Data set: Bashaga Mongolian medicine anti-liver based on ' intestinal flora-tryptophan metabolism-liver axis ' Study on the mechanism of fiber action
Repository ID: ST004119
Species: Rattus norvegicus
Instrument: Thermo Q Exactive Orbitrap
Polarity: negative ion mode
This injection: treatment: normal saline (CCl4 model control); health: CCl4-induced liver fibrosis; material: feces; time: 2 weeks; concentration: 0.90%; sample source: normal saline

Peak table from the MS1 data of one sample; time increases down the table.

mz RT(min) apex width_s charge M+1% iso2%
284.9578 2.19 9.6e4 9 - - -
267.9551 2.19 9.3e4 9 - - -
303.9359 2.19 9.0e4 9 - - -
335.1462 2.19 5.4e4 15 - - -
295.9392 2.19 5.0e4 17 - - -
311.8823 2.19 3.7e4 7 - - -
306.9762 2.19 3.6e4 13 - - -
336.9042 2.19 3.1e4 9 - - -
290.8539 2.19 2.9e4 43 - - -
525.1937 2.19 2.8e4 13 - - -
146.0237 2.19 2.5e4 43 - - -
123.0076 2.19 2.4e4 36 - - -
291.9192 2.19 2.2e4 9 - - -
159.8778 2.19 2.1e4 11 - - -
161.9127 2.23 3.7e5 51 - - -
216.8533 2.23 2.5e5 53 - - -
224.9210 2.23 1.5e5 49 - - -
216.8806 2.23 1.1e5 17 - - -
180.8303 2.23 8.2e4 17 - - -
159.8592 2.23 7.9e4 17 - - -
206.8603 2.23 7.7e4 11 - - -
362.8756 2.23 6.9e4 58 - - -
162.8925 2.23 6.9e4 53 - - -
199.8504 2.23 6.1e4 49 - - -
292.8953 2.23 5.8e4 9 - - -
160.8918 2.23 4.4e4 49 - - -
189.8504 2.23 3.9e4 43 - - -
116.9239 2.23 3.3e4 10 - - -
336.8586 2.23 3.0e4 11 - - -
228.8207 2.23 2.9e4 9 - - -
207.8317 2.23 2.8e4 43 - - -
511.1779 2.23 2.8e4 9 - - -
129.9746 2.23 2.5e4 9 - - -
180.9308 2.23 2.4e4 38 - - -
120.8976 2.23 2.3e4 11 - - -
305.8606 2.23 2.1e4 10 - - -
220.8726 2.23 2.0e4 9 - - -
263.8766 2.23 2.0e4 11 - - -
305.9681 2.23 1.8e4 15 - - -
215.8799 2.23 1.7e4 11 - - -
333.7808 2.23 1.7e4 11 - - -
141.9115 2.23 1.7e4 9 - - -
276.8678 2.26 3.6e5 10 - - -
205.8391 2.26 2.5e5 10 - - -
207.8362 2.26 2.5e5 10 - - -
259.8777 2.26 2.3e5 10 - - -
252.9162 2.26 2.0e5 19 - - -
261.8510 2.26 1.9e5 15 - - -
232.8584 2.26 1.7e5 10 - - -
247.8923 2.26 1.5e5 13 - - -
157.8620 2.26 1.3e5 17 - - -
215.8680 2.26 1.1e5 10 - - -
203.8552 2.26 1.1e5 9 - - -
234.8555 2.26 1.1e5 10 - - -
242.8873 2.26 9.5e4 10 - - -
217.8652 2.26 9.2e4 10 - - -
253.8427 2.26 8.2e4 9 - - -
209.8332 2.26 8.2e4 8 - - -
163.8460 2.26 6.7e4 9 - - -
226.9088 2.26 6.6e4 13 - - -
177.8439 2.26 6.0e4 13 - - -
278.8412 2.26 5.9e4 13 - - -
259.8353 2.26 5.0e4 45 - - -
163.9405 2.26 5.0e4 51 - - -
159.8929 2.26 4.7e4 15 - - -
156.8939 2.26 4.6e4 17 - - -
369.8438 2.26 4.1e4 10 - - -
187.8499 2.26 4.0e4 45 - - -
205.9352 2.26 3.7e4 10 - - -
200.8582 2.26 3.6e4 13 - - -
263.8661 2.26 3.5e4 13 - - -
244.8845 2.26 3.3e4 9 - - -
316.7785 2.26 2.9e4 10 - - -
147.0289 2.30 1.6e5 12 - - -
352.8538 2.30 1.3e5 15 - - -
145.9298 2.30 1.2e5 32 - - -
225.8969 2.30 7.6e4 15 - - -
262.8583 2.30 7.5e4 47 - - -
217.8605 2.30 4.9e4 17 - - -
233.9305 2.30 4.4e4 23 - - -
173.8704 2.30 3.9e4 45 - - -
158.8922 2.30 3.2e4 43 - - -
161.8931 2.30 3.0e4 43 - - -
164.8945 2.30 2.4e4 8 - - -
542.1845 2.33 5.9e4 6 - - -
145.9226 2.33 3.4e4 34 - - -
164.0569 2.36 3.7e5 6 - - -
144.9224 2.36 2.8e5 100 - - -
401.1303 2.36 2.5e5 8 - - -
171.9097 2.36 2.4e5 38 - - -
187.0717 2.36 1.8e5 10 - - -
100.9323 2.36 1.8e5 96 - - -
236.0233 2.36 1.7e5 10 - - -
116.9198 2.36 1.7e5 108 - - -
399.1147 2.36 1.5e5 10 - - -
358.1622 2.36 1.4e5 8 - - -
201.0512 2.36 1.3e5 8 - - -
132.9224 2.36 1.2e5 19 - - -
665.2144 2.36 1.2e5 12 - - -
603.1775 2.36 1.2e5 10 - - -
545.1725 2.36 1.2e5 10 - - -
608.1682 2.36 1.2e5 6 - - -
339.0936 2.36 1.1e5 8 - - -
217.0173 2.36 1.1e5 29 - - -
519.1571 2.36 1.1e5 6 - - -
379.1724 2.36 1.0e5 10 - - -
735.2191 2.36 1.0e5 10 - - -
536.1470 2.36 9.2e4 6 - - -
413.1306 2.36 9.1e4 8 - - -
331.1513 2.36 8.7e4 13 - - -
635.2033 2.36 8.5e4 8 - - -
129.0182 2.36 7.0e4 34 - - -
517.1778 2.36 6.8e4 8 - - -
113.9250 2.36 6.6e4 85 - - -
721.2037 2.36 6.6e4 6 - - -
336.0761 2.36 5.2e4 19 - - -
202.0716 2.40 4.1e5 21 - - -
301.1042 2.40 3.9e5 10 - - -
200.0559 2.40 3.6e5 17 - - -
291.0182 2.40 3.0e5 12 - - -
320.0988 2.40 2.9e5 10 - - -
360.0717 2.40 2.6e5 8 - - -
268.9975 2.40 2.5e5 8 - - -
244.0826 2.40 2.1e5 15 - - -
320.0447 2.40 2.1e5 10 - - -
390.0138 2.40 2.0e5 8 - - -
347.1097 2.40 1.8e5 8 - - -
237.0072 2.40 1.8e5 10 - - -
232.0824 2.40 1.7e5 19 - - -
228.0987 2.40 1.6e5 10 - - -
473.1514 2.40 1.6e5 12 - - -
216.0509 2.40 1.5e5 10 - - -
347.1462 2.40 1.5e5 19 - - -
271.1301 2.40 1.4e5 13 - - -
177.0761 2.40 1.4e5 13 - - -
168.0658 2.40 1.3e5 13 - - -
294.0845 2.40 1.3e5 8 - - -
591.1784 2.40 1.2e5 8 - - -
308.0921 2.40 1.2e5 8 - - -
179.0012 2.40 1.1e5 12 - - -
300.1204 2.40 9.7e4 13 - - -
167.0374 2.40 9.7e4 8 - - -
333.0290 2.40 8.6e4 27 - - -
264.0739 2.40 8.1e4 8 - - -
341.1090 2.40 8.1e4 8 - - -
317.0994 2.40 7.8e4 8 - - -
314.1360 2.40 7.8e4 13 - - -
273.1457 2.40 6.4e4 8 - - -
219.0507 2.40 6.3e4 12 - - -
190.0715 2.40 6.3e4 10 - - -
258.1098 2.40 6.0e4 10 - - -
809.2569 2.40 5.8e4 8 - - -
280.0941 2.40 5.8e4 17 - - -
295.0674 2.40 5.6e4 8 - - -
392.0295 2.43 3.9e5 13 - - -
227.0671 2.43 3.8e5 10 - - -
307.0970 2.43 3.5e5 8 - - -
265.1196 2.43 3.3e5 8 - - -
321.0287 2.43 3.2e5 8 - - -
279.0181 2.43 2.8e5 15 - - -
287.9819 2.43 2.6e5 8 - - -
154.0500 2.43 2.6e5 13 - - -
495.1845 2.43 2.6e5 8 - - -
234.0076 2.43 2.5e5 10 - - -
781.2249 2.43 2.4e5 8 - - -
289.1407 2.43 2.4e5 10 - - -
227.0229 2.43 2.2e5 8 - - -
251.0231 2.43 2.1e5 13 - - -
313.1410 2.43 2.0e5 8 - - -
357.0500 2.43 1.9e5 10 - - -
260.0776 2.43 1.9e5 15 - - -
180.0659 2.43 1.8e5 15 - - -
281.0338 2.43 1.7e5 10 - - -
144.0656 2.43 1.6e5 13 - - -
170.0451 2.43 1.5e5 23 - - -
335.0917 2.43 1.5e5 13 - - -
217.1190 2.43 1.5e5 10 - - -
423.0610 2.43 1.4e5 8 - - -
207.0328 2.43 1.4e5 10 - - -
223.0279 2.43 1.3e5 13 - - -
333.1307 2.43 1.3e5 10 - - -
253.0388 2.43 1.2e5 15 - - -
270.1098 2.43 1.2e5 13 - - -
282.0846 2.43 1.1e5 6 - - -
234.0980 2.43 1.1e5 13 - - -
302.1358 2.43 1.1e5 19 - - -
365.0662 2.43 1.1e5 10 - - -
195.0326 2.43 1.1e5 8 - - -
321.0760 2.43 1.0e5 10 - - -
265.0390 2.43 9.8e4 23 - - -
284.1255 2.43 9.6e4 15 - - -
246.0619 2.43 8.7e4 13 - - -
189.0398 2.43 8.5e4 17 - - -
256.0938 2.43 8.3e4 13 - - -
164.0345 2.43 8.0e4 13 - - -
256.0828 2.43 7.8e4 34 - - -
281.1144 2.43 7.7e4 25 - - -
531.1573 2.43 7.5e4 10 - - -
301.1407 2.43 7.2e4 32 - - -
226.1196 2.43 7.2e4 8 - - -
